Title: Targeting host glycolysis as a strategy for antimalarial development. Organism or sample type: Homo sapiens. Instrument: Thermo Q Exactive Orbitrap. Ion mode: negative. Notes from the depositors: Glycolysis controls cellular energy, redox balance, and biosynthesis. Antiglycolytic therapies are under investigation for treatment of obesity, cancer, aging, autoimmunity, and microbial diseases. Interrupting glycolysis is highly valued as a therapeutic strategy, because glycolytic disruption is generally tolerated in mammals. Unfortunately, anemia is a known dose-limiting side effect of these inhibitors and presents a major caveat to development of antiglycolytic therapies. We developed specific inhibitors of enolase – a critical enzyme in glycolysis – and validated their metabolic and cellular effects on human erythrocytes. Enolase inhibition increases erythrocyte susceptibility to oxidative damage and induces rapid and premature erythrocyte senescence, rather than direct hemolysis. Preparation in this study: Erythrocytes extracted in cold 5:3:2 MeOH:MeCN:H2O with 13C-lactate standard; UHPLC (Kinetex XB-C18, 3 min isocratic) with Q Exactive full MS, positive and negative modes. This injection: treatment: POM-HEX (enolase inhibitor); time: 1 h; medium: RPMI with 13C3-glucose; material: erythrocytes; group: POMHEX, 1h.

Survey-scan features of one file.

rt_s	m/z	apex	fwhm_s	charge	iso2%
82	290.861	3.1e4	10	-	-
82	183.069	3.0e4	3	-	-
82	492.906	2.7e4	4	-	-
83	152.917	4.8e4	8	-	-
83	275.047	4.7e4	12	-	-
83	138.940	3.7e4	3	-	-
83	156.026	2.9e4	3	-	-
83	141.010	7.2e4	6	-	-
83	339.066	3.2e4	3	-	-
83	87.035	3.2e4	3	-	-
83	362.129	3.1e4	3	-	-
83	156.983	2.9e4	9	-	-
83	476.932	2.5e4	3	-	-
83	352.919	2.4e4	3	-	-
84	320.997	2.8e5	6	1	-
84	336.971	2.4e5	6	-	-
84	160.988	2.2e5	5	-	-
84	305.023	1.7e5	5	-	-
84	418.974	1.4e5	4	-	-
84	403.000	1.1e5	4	-	-
84	434.947	9.5e4	3	-	-
84	352.945	9.1e4	6	-	-
84	146.972	8.5e4	5	-	-
84	141.021	7.1e4	13	-	-
84	180.960	6.0e4	10	-	-
84	404.958	5.4e4	5	-	-
84	388.984	5.1e4	4	-	-
84	500.977	4.4e4	4	-	-
84	224.023	3.7e4	5	-	-
84	387.026	3.6e4	3	-	-
84	338.969	3.2e4	4	-	-
84	239.997	3.2e4	3	-	-
84	277.033	2.9e4	9	-	-
84	141.023	2.7e4	4	-	-
85	60.016	3.1e6	3	-	-
85	99.005	3.2e5	6	-	-
85	374.245	1.8e5	4	1	-
85	176.962	1.3e5	5	-	-
85	434.266	1.2e5	4	1	-
85	381.006	1.0e5	7	-	-
85	181.008	8.9e4	5	-	-
85	298.931	8.8e4	3	-	-
85	314.905	7.8e4	4	-	-
85	294.960	7.4e4	3	-	-
85	230.046	7.2e4	3	-	-
85	278.986	7.1e4	4	-	-
85	141.011	6.6e4	6	-	-
85	376.963	6.4e4	4	-	-
85	365.031	5.4e4	8	-	-
85	516.950	4.8e4	3	-	-
85	360.989	4.7e4	3	-	-
85	478.982	4.4e4	4	-	-
85	246.020	4.0e4	4	-	-
85	463.009	4.0e4	4	-	-
85	162.946	3.7e4	5	-	-
85	255.107	3.6e4	5	-	-
85	260.975	3.5e4	3	-	-
85	236.065	3.5e4	3	-	-
85	280.043	3.3e4	9	-	-
85	156.997	3.2e4	6	-	-
85	276.949	3.2e4	4	-	-
85	473.307	3.0e4	10	-	-
85	263.012	3.0e4	3	-	-
85	229.059	2.9e4	3	-	-
85	162.055	2.8e4	7	-	-
85	96.968	2.9e6	16	-	-
85	180.066	1.0e6	4	1	-
85	154.061	8.0e5	4	-	-
85	212.090	6.7e5	3	-	-
85	228.064	4.4e5	3	1	-
85	283.028	3.4e5	12	1	14
85	178.972	3.4e5	7	-	-
85	148.042	2.8e5	5	-	-
85	194.946	2.2e5	6	-	-
85	299.002	2.0e5	8	1	23
85	198.074	1.7e5	4	-	-
85	114.979	1.7e5	7	-	-
85	214.048	1.2e5	3	-	-
85	188.045	1.2e5	4	-	-
85	313.161	1.1e5	2	-	-
85	310.151	1.0e5	2	-	-
85	135.030	8.9e4	4	-	-
85	158.969	8.5e4	4	-	-
85	278.043	7.7e4	3	-	-
85	204.019	7.7e4	3	-	-
85	196.982	7.2e4	4	-	-
85	262.069	7.0e4	3	-	-
85	216.928	6.7e4	6	-	-
85	170.079	5.9e4	4	-	-
85	420.250	5.8e4	6	-	-
85	396.980	5.5e4	6	-	-
85	164.956	5.3e4	9	-	-
85	166.050	4.4e4	6	-	-
85	218.022	4.2e4	2	-	-
85	262.955	4.1e4	3	-	-
85	353.049	4.0e4	5	-	-
85	232.062	3.9e4	3	-	-
85	241.017	3.8e4	7	-	-
85	190.042	3.8e4	2	-	-
85	84.989	3.7e4	13	-	-
85	196.934	3.4e4	9	-	-
85	180.930	3.4e4	6	-	-
85	366.990	3.1e4	8	-	-
85	142.995	3.0e4	4	-	-
85	118.979	3.0e4	6	-	-
85	241.074	2.8e4	4	-	-
85	128.994	2.7e4	4	-	-
85	222.120	2.4e4	7	-	-
85	314.980	2.4e4	5	-	-
85	333.950	1.6e4	10	-	-
86	130.086	7.4e6	6	1	-
86	201.025	4.3e6	8	1	14
86	115.919	8.5e5	5	-	-
86	187.009	7.0e5	18	-	-
86	159.014	3.7e5	9	-	-
86	161.099	2.2e5	6	-	-
86	130.943	2.0e5	4	-	-
86	272.099	1.4e5	5	-	-
86	189.006	1.0e5	7	-	-
86	116.919	9.1e4	4	-	-
86	276.936	6.3e4	6	-	-
86	343.037	5.9e4	6	-	-
86	232.902	5.7e4	6	-	-
86	259.022	5.7e4	10	-	-
86	266.020	5.6e4	4	-	-
86	132.922	5.2e4	6	-	-
86	260.963	5.1e4	6	-	-
86	250.046	4.8e4	4	-	-
86	258.083	4.3e4	4	-	-
86	113.925	3.9e4	4	-	-
86	248.054	3.6e4	4	-	-
86	157.034	3.6e4	6	-	-
86	79.984	3.1e4	12	-	-
86	301.026	3.0e4	5	-	-
86	373.209	2.8e4	4	-	-
86	178.050	2.8e4	5	-	-
86	275.054	2.4e4	3	-	-
86	171.005	2.4e4	7	-	-
86	274.096	2.4e4	4	-	-
86	147.029	2.2e4	44	-	-
86	100.963	1.9e4	6	-	-
87	178.959	1.6e5	6	1	-
87	158.938	1.4e5	17	-	-
87	238.981	9.6e4	7	-	-
87	198.944	5.1e4	9	-	-
87	161.011	4.8e4	6	-	-
87	214.918	3.2e4	7	-	-
87	261.038	2.0e4	9	-	-
88	78.957	6.7e5	10	-	-
88	85.039	8.7e4	19	-	-
88	174.946	2.1e4	18	-	-
88	96.971	1.9e4	7	-	-
88	264.952	1.6e4	7	-	-
88	78.984	3.7e6	6	1	-
88	94.979	1.6e6	6	-	-
88	138.055	1.3e5	6	-	-
88	347.040	1.1e5	19	1	12
88	144.998	5.6e4	7	-	-
88	160.014	4.8e4	8	-	-
88	176.935	4.0e4	7	-	-
88	159.938	3.7e4	11	-	-
88	212.910	3.3e4	31	-	-
88	150.888	2.9e4	9	-	-
88	174.001	2.6e4	7	-	-
88	133.013	2.5e4	41	-	-
88	134.924	2.4e4	7	-	-
88	220.970	2.2e4	4	-	-
88	194.937	2.0e4	19	-	-
88	230.088	1.7e4	4	-	-
88	118.898	1.5e4	11	-	-
88	262.032	1.4e4	7	-	-
88	116.931	1.1e4	13	-	-
89	202.986	1.3e5	42	-	-
89	236.992	6.1e4	10	-	-
89	117.003	5.2e4	9	-	-
89	213.907	4.8e4	32	-	-
89	254.958	3.1e4	19	-	-
89	206.981	3.1e4	7	-	-
89	359.015	2.7e4	10	-	-
89	118.977	2.5e4	14	-	-
89	305.068	2.4e4	9	-	-
89	188.971	1.7e4	12	-	-
89	611.144	1.6e4	18	-	-
89	236.948	1.5e4	9	-	-
89	292.915	1.5e4	4	-	-
89	222.976	1.2e4	6	-	-
89	130.094	1.1e4	7	-	-
90	220.997	1.0e5	9	1	13
90	137.890	3.8e4	33	-	-
90	134.895	2.6e4	4	-	-
90	78.984	3.8e6	5	1	5
90	63.961	1.3e6	13	-	-
90	65.957	7.0e4	12	-	-
90	179.910	3.7e4	8	-	-
90	240.969	2.8e4	6	-	-
90	255.945	2.4e4	8	-	-
90	176.916	1.6e4	8	-	-
90	64.960	1.5e4	5	-	-
90	444.033	1.5e4	8	-	-
91	94.979	3.6e6	4	1	4
91	178.910	2.9e5	8	-	-
91	96.958	2.2e5	10	-	-
91	346.055	2.0e5	18	1	-
91	117.995	1.0e5	5	-	-
91	80.964	5.9e4	5	-	-
91	93.971	4.2e4	5	-	-
91	109.990	4.0e4	4	-	-
91	194.905	3.9e4	15	-	-
91	95.951	3.8e4	4	-	-
91	163.886	3.4e4	8	-	-
91	210.900	3.0e4	8	-	-
91	119.975	2.9e4	6	-	-
91	95.979	2.8e4	5	-	-
91	125.961	2.8e4	6	-	-
91	136.006	2.5e4	6	-	-
91	121.990	2.4e4	5	-	-
91	152.001	2.2e4	11	-	-
91	112.953	1.9e4	5	-	-
91	118.991	1.7e4	7	-	-
91	135.970	1.6e4	9	-	-
91	254.948	1.3e4	9	-	-
91	114.948	1.3e4	6	-	-
91	125.949	1.2e4	3	-	-
91	189.979	1.2e4	22	-	-
91	175.017	1.0e4	8	-	-
92	216.853	1.6e5	8	-	-
92	217.853	3.5e4	8	-	-
92	105.018	3.3e4	10	-	-
92	196.894	2.7e4	17	-	-
92	214.859	1.4e4	7	-	-
93	60.987	1.3e4	9	-	-
94	145.049	1.4e4	65	-	-
94	130.081	2.5e4	6	-	-
94	307.047	2.0e4	13	-	-
94	306.049	1.6e4	6	-	-
94	144.065	1.4e4	42	-	-
94	118.931	1.2e4	17	-	-
94	246.065	1.1e4	5	-	-
95	132.090	1.6e4	5	-	-
95	130.094	9.2e3	11	-	-
96	180.065	3.1e5	5	1	-
96	174.933	1.9e4	20	-	-
96	130.082	1.6e4	5	-	-
96	196.061	1.3e4	5	-	-
96	116.924	1.2e4	9	-	-
97	60.016	1.5e6	3	-	-
97	106.979	1.0e4	8	-	-
97	96.968	1.3e6	6	-	-
97	134.895	2.6e4	5	-	-
97	125.927	1.0e4	8	-	-
100	74.023	2.5e5	4	-	-
100	373.209	1.4e4	5	-	-
100	393.963	1.0e4	29	-	-
100	187.071	9.3e3	18	-	-
101	83.023	1.2e6	22	-	-
101	85.003	7.4e5	11	-	-
101	68.013	1.4e6	10	-	-
101	60.018	2.8e4	4	-	-
101	236.948	9.1e3	4	-	-
102	83.023	1.1e6	6	-	-
102	178.050	2.2e4	12	-	-
102	256.995	1.7e4	41	-	-
102	161.011	1.3e4	27	-	-
102	127.075	1.1e4	13	-	-
104	68.014	1.2e4	13	-	-
104	96.031	9.2e3	9	-	-
104	60.018	2.8e4	9	-	-
104	267.065	1.1e4	18	-	-
104	269.248	9.4e3	15	-	-
105	106.979	9.6e3	17	-	-
106	68.013	1.3e6	4	-	-
107	96.968	8.7e5	5	-	-
107	74.023	2.4e5	9	-	-
108	85.003	7.6e5	6	-	-
108	134.895	1.8e4	6	-	-
108	354.061	1.7e4	29	-	-
108	184.985	3.1e4	26	-	-
108	116.931	9.3e3	10	-	-
110	138.055	1.5e5	11	1	-
112	83.023	1.1e6	2	-	-
112	182.045	1.2e4	10	-	-
112	96.968	7.4e5	9	-	-
113	83.023	1.2e6	4	-	-
113	136.050	8.7e4	21	-	-
114	60.016	1.3e6	3	-	-
116	83.023	1.1e6	3	-	-
116	194.937	9.6e3	12	-	-
118	68.013	1.4e6	10	-	-
118	85.003	7.7e5	8	-	-
119	83.023	1.2e6	3	-	-
119	60.018	2.5e4	6	-	-
120	250.144	9.0e3	31	-	-
120	83.023	1.2e6	3	-	-
120	134.895	2.2e4	13	-	-
120	61.019	2.0e4	25	-	-
120	240.076	1.0e4	37	-	-
121	68.013	1.5e6	7	-	-
121	96.968	6.4e5	17	-	-
121	74.023	2.5e5	13	-	-
121	125.023	9.5e3	42	-	-
121	90.932	9.2e3	9	-	-
122	85.003	8.6e5	11	-	-
122	75.007	7.9e5	10	-	-
122	171.047	9.5e3	16	-	-
123	190.053	1.1e4	8	-	-
124	83.023	1.3e6	6	-	-
124	237.973	1.2e4	8	-	-
124	173.117	9.2e3	18	-	-
125	60.016	1.1e6	3	-	-
126	136.050	1.0e5	17	-	-
127	68.014	9.0e3	5	-	-
128	60.016	1.5e6	5	-	-
128	83.023	1.2e6	4	-	-
131	83.023	1.1e6	4	-	-
132	60.016	1.3e6	6	-	-
132	74.023	2.3e5	5	-	-
133	147.967	9.7e3	13	-	-
134	83.023	1.2e6	4	-	-
134	85.003	7.8e5	5	-	-
135	68.012	1.4e6	9	-	-
135	75.007	7.8e5	14	-	-
135	134.895	1.3e4	8	-	-
136	68.013	1.4e6	6	-	-
136	60.016	1.4e6	3	-	-
138	85.003	7.8e5	7	-	-
139	96.968	4.6e5	29	-	-
139	112.984	3.4e5	12	-	-
139	136.050	9.2e4	9	-	-
140	60.016	1.3e6	5	1	-
143	101.982	1.7e4	71	-	-
143	60.016	1.5e6	7	-	-
143	83.023	1.2e6	3	-	-
143	426.022	5.2e4	33	-	-
143	94.039	9.1e3	31	-	-
144	196.061	1.0e4	29	-	-
146	68.012	1.5e6	11	-	-
146	83.023	1.2e6	4	-	-
146	85.003	8.3e5	4	-	-
146	136.050	1.0e5	6	-	-
147	74.023	2.5e5	5	-	-
147	83.023	1.2e6	2	-	-
148	60.016	1.4e6	3	-	-
150	83.023	1.3e6	5	-	-
150	85.003	8.5e5	6	-	-
150	75.007	8.0e5	14	-	-
150	164.070	5.6e5	26	1	-
150	74.023	2.6e5	6	-	-
150	136.050	9.8e4	6	1	-
150	147.044	2.8e4	27	-	-
150	246.074	1.1e4	27	-	-
156	75.007	7.4e5	8	-	-
156	74.023	2.3e5	6	-	-
156	136.050	9.9e4	4	-	-
158	60.016	1.4e6	3	-	-
159	60.016	1.4e6	3	1	-
159	85.003	8.2e5	8	-	-
159	136.050	9.4e4	3	-	-
160	74.023	2.5e5	6	-	-
161	60.018	2.1e4	4	-	-
162	83.023	1.2e6	10	-	-
163	85.003	7.9e5	4	-	-
163	106.979	9.1e3	49	-	-
164	60.016	1.4e6	13	-	-
169	85.003	8.8e5	10	-	-
169	74.023	2.5e5	10	-	-
169	91.028	1.1e5	83	-	-
170	68.013	1.4e6	3	-	-
170	112.984	4.5e5	30	-	-
170	134.895	1.4e4	6	-	-
175	68.012	1.5e6	7	-	-
175	75.007	8.0e5	7	-	-
175	98.023	7.6e5	84	-	-
177	60.016	1.2e6	3	-	-
179	60.016	1.4e6	4	-	-
